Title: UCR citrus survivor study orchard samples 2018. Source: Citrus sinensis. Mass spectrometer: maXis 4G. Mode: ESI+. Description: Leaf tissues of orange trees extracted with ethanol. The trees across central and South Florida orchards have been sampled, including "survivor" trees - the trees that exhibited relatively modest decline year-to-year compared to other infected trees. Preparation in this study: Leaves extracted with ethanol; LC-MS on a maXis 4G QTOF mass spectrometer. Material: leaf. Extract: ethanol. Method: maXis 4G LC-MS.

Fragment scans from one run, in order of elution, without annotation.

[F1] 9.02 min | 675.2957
strong (>30%): 433.1972 675.3018
medium (5-30%): 107.0860 119.8727 134.0614 156.0895 156.1118 165.0530 200.1552 229.0858 256.9898 265.0834 289.0714 345.2424 349.1469 350.1439 356.2635 365.1329 371.1062 404.1479 415.2845 432.2966 434.2010 435.2155 448.1975 452.7554 467.0955 553.1412 592.1426 608.2204 628.3353 638.7531 644.3475 672.1907 672.2728 673.3986

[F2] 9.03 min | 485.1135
strong (>30%): 485.1119
medium (5-30%): 140.0685 148.9966 157.1033 163.1480 165.0695 175.0386 185.0383 199.0752 203.0735 205.0494 217.0478 225.0419 229.0871 243.1027 259.0960 273.9665 300.0645 309.0662 339.2904 342.1021 369.1120 373.1292 388.1277 424.1082 468.2353 483.3112
weak (<5%): 97.0983 127.1171 145.1064 168.0476 209.0341 266.0737 382.0802 466.2628 474.7206

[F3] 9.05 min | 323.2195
strong (>30%): 281.0804 323.2202
medium (5-30%): 85.0656 213.0550 215.0312 241.0513 255.0675 266.2006 282.0799 299.0877
weak (<5%): 95.0824 104.8852 110.1048 135.0413 141.0260 159.1142 175.1421 183.0833 189.0543 193.1417 199.1115 203.0309 203.0637 211.0763 221.1452 223.1056 259.0966 262.7502 262.7673 293.0626 294.6784 300.0978 309.0785 311.1409 321.1521 321.2626

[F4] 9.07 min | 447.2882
strong (>30%): 183.0406 229.0905
medium (5-30%): 81.0748 125.1289 155.0147 156.0162 173.1336 175.1119 181.0966 183.0650 190.1316 199.0824 201.0887 203.1770 204.1804 209.0770 213.1684 231.1085 264.1767 283.0703 296.0547 311.0755 315.2012 327.2637 343.2245 344.7032 357.0480 364.2432 379.2179 393.3179 409.2859 410.4602 417.1865 426.3781 445.2325 445.3105

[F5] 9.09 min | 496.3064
strong (>30%): 169.1228 251.0691 252.0719 252.1782 265.0843 496.3126
medium (5-30%): 85.0645 161.0287 161.1332 163.1502 164.1522 166.0510 196.1077 213.0588 229.0831 243.1642 246.1249 251.0290 259.0936 266.0917 266.1525 267.0998 267.1580 268.0993 269.0767 295.2125 328.1726 334.1641 379.1310 384.1290 405.1321 417.2591 449.5370 450.1793 464.7920 493.3329

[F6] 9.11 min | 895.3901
strong (>30%): 579.2539 611.2854 621.2709 653.2966 654.3045
medium (5-30%): 311.1834 421.1952 423.2155 463.2043 464.2276 475.2124 479.3632 523.2245 523.2719 535.2690 547.2319 549.2457 551.2628 552.2698 565.2772 580.2681 583.2987 593.2282 612.2933 613.2859 622.2679 623.2821 625.2955 626.3047 635.3092 655.3043 656.3098 835.3651 867.3957 895.3959
weak (<5%): 404.1852

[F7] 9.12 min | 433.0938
strong (>30%): 433.0988
medium (5-30%): 81.0709 84.0809 95.0859 97.0644 107.0867 122.1050 123.0830 143.0845 169.0443 177.1677 187.0966 191.1106 193.1130 199.0694 201.0232 242.1214 255.0724 259.1085 264.0635 264.0985 264.1537 265.1070 273.0718 294.1478 294.1830 302.2648 366.1671 367.2093 373.1509 377.1974 416.3556 420.3385 431.1804 431.2036 431.3119

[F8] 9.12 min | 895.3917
strong (>30%): 611.2842 621.2708 653.2977 654.2991
medium (5-30%): 437.2295 449.1859 481.3666 495.2380 523.2654 547.2386 551.2653 552.2384 552.2661 575.2592 578.2445 579.2646 580.2571 583.2907 584.2916 593.2729 612.2884 622.2693 625.3027 649.3066 655.3001 867.3921 895.3888
weak (<5%): 348.1518 419.1424 444.1967 473.1917 554.2777 585.2590 625.2538 650.3168 656.3224

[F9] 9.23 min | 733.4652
strong (>30%): 334.1175 335.1252 403.1891
medium (5-30%): 336.1289 353.2677 404.1928
weak (<5%): 231.0773 293.0743 293.1350 295.1951 313.1434 313.2057 319.0948 331.2177 332.1123 337.1330 341.1206 341.1905 350.1418 350.1943 352.1265 353.1771 354.2711 355.1911 405.1994 443.1365 497.2582 497.7526 498.2537 531.2826 531.7902 532.2939 565.8203 566.3191 731.3239 731.4385

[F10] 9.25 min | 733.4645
strong (>30%): 335.1252 403.1884
medium (5-30%): 313.1401 334.1165 336.1258 349.1483 350.1539 353.2733 404.1878 405.1948 731.4346
weak (<5%): 156.0895 163.1487 189.0559 210.2199 236.9873 251.0701 260.1013 293.0719 296.2528 313.2853 326.1631 337.1265 341.2326 351.1547 354.2685 371.2050 387.1032 406.2244 408.2766 453.2042 470.2246 488.1816 490.1977 509.1587 731.3549

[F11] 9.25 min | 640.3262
strong (>30%): 166.0490 203.0701 396.2530 640.3267
medium (5-30%): 121.0293 150.0580 163.1446 167.0547 175.0371 187.0391 204.0720 313.1426 328.1916 397.2573 403.1884
weak (<5%): 107.0851 122.0583 131.0856 151.0565 199.1106 234.1290 235.1196 257.0731 263.0931 275.0783 309.1637 323.1525 334.1131 362.1019 379.2578 381.2133 412.1093 415.2430 416.7787 531.2844 637.3125

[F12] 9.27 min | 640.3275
strong (>30%): 166.0499 203.0702 396.2539 397.2562 640.3280
medium (5-30%): 121.0290 150.0553 163.1496 175.0385 187.0392 204.0762 234.1172 328.1917 369.1189 440.2390 539.3756
weak (<5%): 119.0808 138.0554 145.0989 147.0450 151.0625 161.1335 167.0506 176.0504 188.0401 215.0664 243.1725 255.0664 257.0387 303.0590 329.1922 379.2608 411.1121 412.0975 637.3069 637.3577

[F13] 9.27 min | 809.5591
strong (>30%): 809.5623
weak (<5%): 133.0901 184.0775 193.1027 249.2652 251.1221 259.0963 307.2762 345.2469 349.1432 351.2393 400.0251 410.1650 415.2313 419.1060 427.2225 439.1195 485.2583 485.4008 491.6595 507.2511 537.2419 547.3015 559.1392 559.3477 563.2553 570.1981 609.4540 626.4828 628.4733 637.6780 718.2822 763.9019 805.4564 805.6022 807.4189

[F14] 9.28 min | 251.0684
strong (>30%): 234.1258 251.0672
medium (5-30%): 125.1322 128.0540 165.0119 165.0351 181.0860 192.0760 193.1007 193.1574 194.0986 195.0663 196.1133 205.0912 208.1096 218.0421 218.0942 220.1083 221.1099 233.1459 235.1411
weak (<5%): 131.1459 183.0318 240.8806

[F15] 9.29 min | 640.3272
strong (>30%): 166.0496 203.0699 396.2535 397.2560 440.2460 442.2615 640.3278
medium (5-30%): 107.0865 113.1347 121.0298 147.0460 161.1314 168.0568 171.1146 175.0433 183.0440 187.0372 199.1131 204.0741 229.0844 267.0493 281.0800 314.0907 375.1698 381.2274 387.1265 411.1406 419.2293 534.2391 539.3613 597.1919 598.2000 619.3563 637.3174 637.3766 638.2853

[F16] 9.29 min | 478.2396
strong (>30%): 250.1588 251.0687 421.1966
medium (5-30%): 177.0191 196.1125 220.1134 229.0839 233.0837 234.1284 251.1664 252.0720 252.1872 266.0609 269.0771 307.1103 363.0696 363.1671 371.1061 391.2253 419.2378 424.1945 444.3564 475.3129 476.2192
weak (<5%): 86.0998 122.0637 218.9190 235.1342 251.0108 362.2436 399.1472 408.1589 413.3400 422.1716 443.3510 467.1239

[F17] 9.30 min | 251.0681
strong (>30%): 181.0880 235.1349 251.0674
medium (5-30%): 118.0746 137.0646 149.0489 166.0522 169.0626 172.0758 179.0743 182.0971 183.0992 186.0733 193.1005 195.0404 195.1015 196.0748 196.1131 205.1053 208.1044 220.1098 221.1161 222.1314 234.1314 245.9490 246.1121

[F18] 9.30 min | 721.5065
strong (>30%): 721.5060
medium (5-30%): 541.3889
weak (<5%): 95.0838 147.1166 154.9426 171.1150 176.1523 189.0574 207.1360 213.0544 217.0766 221.1474 229.0876 256.0681 267.0682 271.0694 281.1769 313.1443 314.1529 315.1537 335.2578 336.2551 339.1106 345.2401 403.1945 468.1534 477.3492 482.3801 500.8232 502.7895 533.2263 542.3954 559.4078 599.5021 600.5131 719.5067

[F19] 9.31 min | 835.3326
strong (>30%): 213.0508 547.2330 595.3994 607.2571 608.2553 835.3343
medium (5-30%): 131.0727 191.0130 212.0996 220.1000 221.1596 237.0992 257.1255 272.0501 283.1066 285.1555 438.2561 447.2168 453.3589 460.1964 475.2115 476.2000 485.2268 487.7701 489.2247 494.3508 508.7870 523.3477 535.1898 535.2318 549.2395 575.2336 597.4088 649.2258 803.2972 804.3250

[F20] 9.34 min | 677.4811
strong (>30%): 677.4833
medium (5-30%): 500.8278 501.3310
weak (<5%): 141.0721 161.1332 177.0551 181.0520 248.1155 254.1367 270.1815 295.1187 296.2501 307.1144 309.1856 317.2064 331.6996 335.6752 339.2353 349.1832 373.7512 385.1899 387.7401 436.2112 446.1975 487.7892 494.9339 501.8249 502.3402 510.3122 520.2666 548.2890 552.8172 604.9857 654.3279 674.2806 675.3272

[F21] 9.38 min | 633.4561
strong (>30%): 633.4546
medium (5-30%): 334.1185 335.1258 336.1311 403.1865 404.1910
weak (<5%): 95.0873 159.0348 167.0867 217.1241 231.0572 243.0973 275.1147 277.1694 298.1119 305.0739 317.7211 319.1013 328.1540 333.1079 337.0508 349.0566 367.0515 387.0195 387.1229 396.2629 500.8232 501.3416 501.8298 502.3261 502.8122 503.8355 515.0895 532.5971 631.2848 631.3761

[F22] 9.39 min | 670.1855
strong (>30%): 592.1567 652.1742 653.1840 654.1791
medium (5-30%): 229.0885 243.1653 276.1071 345.2446 462.0869 463.0828 478.0948 491.1226 492.0953 494.1485 504.1350 505.1424 507.1309 510.1272 520.1417 532.1317 534.1353 535.1465 536.1509 547.1176 549.1228 550.1573 564.1656 565.1617 578.1479 579.2209 593.1498 594.1527 595.1691 655.1880 667.3718 668.2948

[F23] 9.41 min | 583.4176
strong (>30%): 119.0853 121.0996 170.1075 171.1197 173.1331 175.1097 183.1159 197.1359 221.1538 240.1408 257.1909 271.1514 583.4207
medium (5-30%): 85.0641 105.0698 147.1186 158.1137 179.0845 181.1049 184.0732 199.1443 209.1294 222.1375 223.1460 231.1762 237.1652 243.1019 274.0693 319.1967 338.1054 339.1116 345.2440 355.2182 387.8965 557.3275 581.2517

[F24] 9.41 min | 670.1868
strong (>30%): 592.1562 652.1807 654.1755
medium (5-30%): 81.0326 125.0566 242.0861 243.1705 251.0718 259.0733 272.0618 274.0715 345.2410 349.1336 401.1129 435.2525 441.2132 491.1365 491.1959 492.1214 493.1337 494.1458 504.1368 519.1582 520.1333 522.1307 536.1638 548.1288 549.1359 550.1701 593.1533 594.1625 640.1629 653.1726 655.1967 667.3181 668.3030

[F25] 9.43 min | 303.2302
strong (>30%): 303.2314
medium (5-30%): 114.0668 133.1001 145.1025 148.9847 153.0502 163.0629 163.1517 181.1229 182.1205 200.0923 228.0737 229.2151 231.0894 238.0557 242.1130 243.1211 244.0344 245.0618 245.1123 258.0800 259.0801 259.1075 270.0691 272.0595 272.0867 279.1915 282.2242 285.0463 297.0087 301.1776
weak (<5%): 239.0939

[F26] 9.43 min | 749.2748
strong (>30%): 265.0835 507.1820 749.2723
medium (5-30%): 90.9745 148.9971 179.1038 225.9156 229.0869 243.1055 266.0874 273.0693 273.1493 283.0894 313.0651 321.1991 325.2426 336.1271 337.2095 374.1517 427.1052 465.3586 493.2777 493.3574 508.1806 523.3712 551.4828 568.4894 572.8270 599.4904 621.5001 640.4583 707.4032 745.9622 746.5160 747.4922
weak (<5%): 292.1001

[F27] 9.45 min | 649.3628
strong (>30%): 105.0330 254.1174
medium (5-30%): 255.1213 396.2616 403.1931 647.2624
weak (<5%): 77.0368 106.0376 121.0310 166.0497 203.1773 231.0632 251.0695 256.1227 265.0796 273.0804 292.0584 308.0563 325.2094 335.1229 338.1019 338.2023 340.1185 367.1779 379.1198 389.1101 402.1837 404.1919 444.2287 507.1538 516.1337 543.1370 559.1373 646.3044 646.4267 649.3686

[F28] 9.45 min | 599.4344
strong (>30%): 319.1954 337.2049
medium (5-30%): 121.1035 123.0821 243.1658 320.1952 338.2075 345.2367 355.2123 599.4345
weak (<5%): 81.0299 137.0948 145.1011 156.0922 158.1043 159.0816 173.1270 185.1392 212.9967 219.1266 221.1290 229.0850 234.0182 238.0970 247.1056 273.1589 277.1555 304.2564 321.2274 328.2097 339.2071 341.1865 405.1155 509.3578 597.3334 597.3881

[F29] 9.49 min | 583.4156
strong (>30%): 583.4243
medium (5-30%): 121.1025 133.1008 138.1050 145.1065 147.0783 149.0952 157.1057 166.0827 168.0904 171.1163 195.1206 207.1193 207.1364 209.1313 217.1539 221.1567 223.1478 225.1286 239.0716 245.1934 259.1465 265.0913 271.0209 277.1924 281.1959 283.1921 345.2449 375.2816 426.3073 491.3434 503.3560 509.3574 565.4105 566.4053 581.2812

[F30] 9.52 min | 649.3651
strong (>30%): 254.1182
medium (5-30%): 105.0340 255.1213 396.2532 649.3681
weak (<5%): 106.0371 135.0432 166.0473 179.0852 211.1099 229.0842 243.1002 244.1044 251.0697 256.1324 325.2738 338.1039 397.2584 423.2364 423.7442 427.2108 449.9929 558.7546 605.8369 647.3035
